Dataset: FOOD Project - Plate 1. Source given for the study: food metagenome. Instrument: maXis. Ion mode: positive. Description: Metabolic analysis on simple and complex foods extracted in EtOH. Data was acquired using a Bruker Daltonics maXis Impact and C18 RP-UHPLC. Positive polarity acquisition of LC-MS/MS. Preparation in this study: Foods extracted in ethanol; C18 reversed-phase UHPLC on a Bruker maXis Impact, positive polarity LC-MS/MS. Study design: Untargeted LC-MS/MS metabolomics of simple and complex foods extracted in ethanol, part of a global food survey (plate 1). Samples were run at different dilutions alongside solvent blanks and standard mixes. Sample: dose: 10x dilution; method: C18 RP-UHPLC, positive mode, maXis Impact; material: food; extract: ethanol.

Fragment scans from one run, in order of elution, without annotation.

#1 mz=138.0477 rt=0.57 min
low: m/z 77.014,83.025,83.044,92.059,93.010,95.027,95.046,105.045,107.048,109.051,128.044,135.031
mid: m/z 82.041,91.054,92.025,111.038,120.019,120.037,138.049
high: m/z 94.040
top: m/z 110.035,119.035

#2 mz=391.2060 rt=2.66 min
low: m/z 84.045,156.078,184.096,194.116,230.096,308.168,356.191
mid: m/z 86.097,110.072,116.070,128.107,129.102,164.106,212.128,229.153,231.139,242.102,248.148,307.163,355.187,373.193
top: m/z 230.139

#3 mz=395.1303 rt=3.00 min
low: m/z 70.066,120.081,127.040,152.107,168.101,193.086,237.024,250.078,270.040,365.120
mid: m/z 150.092,161.059,185.040,186.112,217.045,343.163,364.110
high: m/z 233.076
top: m/z 232.070,395.129

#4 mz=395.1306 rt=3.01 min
low: m/z 84.082,110.070,127.086,136.076,168.101,193.082,231.062,237.024,250.074,365.115
mid: m/z 133.064,150.091,161.060,185.040,186.112,217.049,219.017,343.157,364.110
high: m/z 233.077
top: m/z 232.069,395.129

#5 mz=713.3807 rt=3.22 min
low: m/z 186.122,199.107,213.103,214.117,283.176,312.173,399.187,499.248,615.316
mid: m/z 169.133,197.128,298.174,417.216,509.270,517.257,580.342,608.337,614.313
high: m/z 212.102,311.170
top: m/z 416.211,713.380

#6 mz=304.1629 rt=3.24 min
low: m/z 84.081,110.072,118.064,129.102,130.065,133.085,136.075,142.063,147.063,160.093,170.058,206.099,209.089
mid: m/z 72.081,132.080,144.079,159.091,189.073,205.095
high: m/z 146.059
top: m/z 188.069

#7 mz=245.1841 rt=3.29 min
low: m/z 110.072,120.079
mid: m/z 87.098,132.101
high: m/z 84.044
top: m/z 86.097

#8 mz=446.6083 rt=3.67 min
low: m/z 72.081,84.081,120.083,132.098,143.117,173.125,185.163,199.109,201.121,213.158,215.136,227.101,233.148,283.137,285.192,292.136,370.282
mid: m/z 86.096,129.101,186.122,288.056
top: m/z 287.053

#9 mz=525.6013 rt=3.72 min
low: m/z 103.053,130.086,171.112
mid: m/z 86.096,110.070,121.083,129.065,129.101,143.116,147.111,159.076,186.085,187.070,217.097,235.106,244.090,253.091,257.124,263.101,271.175,367.135
top: m/z 120.080

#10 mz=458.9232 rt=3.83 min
low: m/z 70.065,71.069,84.081,86.096,104.055,110.070,112.085,120.081,130.104,136.074,141.104,171.114,186.121,286.047,287.147,288.053,302.077,375.211
mid: m/z 116.070,129.101
high: m/z 287.053
top: m/z 301.068

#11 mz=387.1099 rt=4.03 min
low: m/z 117.032,265.074
mid: m/z 123.045,135.046,145.030,164.044,207.065
top: m/z 163.041

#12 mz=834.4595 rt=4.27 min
high: m/z 169.099,169.134,211.145,213.162,265.084,327.175,384.154,425.244,430.210,480.209,497.238,538.327,579.283,596.311,709.397,777.439,777.776,799.432
top: m/z 213.088,326.173,798.431,798.935

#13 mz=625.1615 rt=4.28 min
low: m/z 177.056,288.062,318.073,331.956,351.960,393.975,413.978,415.980,455.994,475.997,477.992,541.018,558.023
mid: m/z 287.057,317.067,540.011
high: m/z 623.038
top: m/z 622.035

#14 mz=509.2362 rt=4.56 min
low: m/z 113.036,180.051,181.044,215.107,223.079,235.079,247.080,318.161,331.193
mid: m/z 130.050,144.013,178.036,243.141,267.177,275.113,286.192
high: m/z 131.046,162.023,285.187,317.160
top: m/z 177.034,179.049

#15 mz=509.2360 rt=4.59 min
low: m/z 129.104,132.052,267.180,275.108
mid: m/z 76.023,130.050,131.048,178.037,201.109,215.109,235.082,285.188,286.188,287.054,317.159
high: m/z 162.024,179.050
top: m/z 177.035

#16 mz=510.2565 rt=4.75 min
low: m/z 120.013,173.062,191.108,205.123,221.064,244.144,247.081,268.179,275.112,318.162,319.178
mid: m/z 122.028,197.096,225.129,243.142,287.202,317.160,406.210
high: m/z 215.108,267.176,286.190
top: m/z 285.187

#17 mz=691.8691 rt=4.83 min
low: m/z 156.077,217.108,286.187,463.222,517.240,567.273
mid: m/z 130.050,162.023,231.045,233.059,243.138,267.174,283.170,285.187,288.070,317.159,592.275,621.292
high: m/z 179.050,306.079,308.095
top: m/z 177.034

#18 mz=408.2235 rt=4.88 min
low: m/z 173.060,225.125,242.131,261.095,299.146
mid: m/z 215.107,223.082,235.080,236.082,243.141,247.079,267.175,275.113,284.180,286.190,319.153,331.193,363.167
high: m/z 221.063,285.186,318.163
top: m/z 317.160

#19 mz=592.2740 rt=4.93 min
mid: m/z 130.052,131.047,162.023,173.095,178.039,180.053,231.042,233.061,243.138,285.077,286.192,288.068,306.078,309.098,315.090,317.159,343.181,592.276
high: m/z 308.093
top: m/z 177.034,179.049,285.187

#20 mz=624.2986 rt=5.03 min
low: m/z 393.974,413.982,415.975,455.992,475.996,477.992,558.021
mid: m/z 540.010
top: m/z 622.035

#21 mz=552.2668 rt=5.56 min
low: m/z 148.030,176.073,188.090,223.078,235.086,285.189,299.143,510.336
mid: m/z 174.062,221.070,222.082,247.077,275.107,318.162,319.160
high: m/z 146.028,317.160
top: m/z 220.065

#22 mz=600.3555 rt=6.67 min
low: m/z 106.067,123.064,202.027,266.286,564.335
mid: m/z 124.077,134.060,170.084,189.097,206.104,438.300,498.305,518.320,546.322
high: m/z 140.071,152.071,220.038,276.065,517.317
top: m/z 122.060,188.093,516.313

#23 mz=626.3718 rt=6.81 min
low: m/z 124.077,478.997,491.165,554.343,559.039,622.947
mid: m/z 122.061,140.071,152.071,206.104,220.037,276.065,541.013,543.332,544.336,572.344,590.349,622.030
high: m/z 188.093,542.329,624.039
top: m/z 623.035

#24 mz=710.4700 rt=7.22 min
low: m/z 231.138,259.173,303.225,348.222,370.212,387.213
mid: m/z 205.121,219.140,323.196,347.224
high: m/z 302.220
top: m/z 301.218,369.207

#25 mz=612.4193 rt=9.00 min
low: m/z 333.189
mid: m/z 289.168,377.218
top: m/z 612.417

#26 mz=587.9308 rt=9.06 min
top: m/z 89.060,333.192,377.219

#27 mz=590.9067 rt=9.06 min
mid: m/z 310.311,327.341,333.189,334.197,377.216,399.278
top: m/z 590.906

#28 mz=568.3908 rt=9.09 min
low: m/z 289.167,334.194,521.293
mid: m/z 333.193,377.219,566.446
top: m/z 568.392

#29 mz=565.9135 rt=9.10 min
top: m/z 289.172,333.187,377.220

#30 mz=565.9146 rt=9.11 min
high: m/z 117.092,331.217
top: m/z 80.950,89.061,289.162,301.285,333.192,377.213
